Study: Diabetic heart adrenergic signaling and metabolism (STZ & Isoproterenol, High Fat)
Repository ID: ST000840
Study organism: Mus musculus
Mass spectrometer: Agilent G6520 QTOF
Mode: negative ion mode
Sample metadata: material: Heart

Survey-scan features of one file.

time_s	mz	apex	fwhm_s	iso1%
1645	517.274	8.2e2	6	-
1645	212.082	7.0e2	20	-
1645	450.301	6.9e2	7	-
1645	663.348	6.9e2	8	-
1646	353.202	1.1e3	10	-
1646	593.132	1.0e3	25	49
1646	397.228	7.5e2	11	-
1647	489.286	1.4e3	44	-
1647	146.030	1.3e3	61	-
1647	451.305	8.2e2	47	-
1647	335.188	7.8e2	19	-
1647	601.233	7.0e2	12	-
1648	445.294	8.5e2	21	-
1648	389.304	8.2e2	6	-
1648	699.381	7.8e2	26	-
1648	491.282	7.6e2	8	-
1648	276.934	7.0e2	25	-
1648	409.170	6.8e2	11	-
1649	285.100	1.2e3	7	-
1649	330.975	1.1e3	9	-
1649	270.901	9.0e2	10	-
1649	280.906	7.4e2	29	-
1650	171.138	8.4e2	10	-
1650	446.253	6.8e2	10	-
1651	260.921	1.1e3	79	-
1651	271.099	9.7e2	7	-
1651	475.293	9.1e2	12	-
1653	714.190	1.2e3	38	-
1653	347.215	7.1e2	24	-
1654	449.295	1.3e3	5	-
1654	323.191	7.6e2	10	-
1655	259.922	1.2e3	15	-
1655	314.908	1.0e3	58	-
1655	345.087	9.6e2	32	-
1655	171.141	8.5e2	19	-
1656	435.278	1.0e3	12	-
1656	195.033	7.7e2	18	-
1657	349.206	1.3e3	9	-
1657	715.187	1.0e3	46	-
1657	691.978	1.0e3	124	-
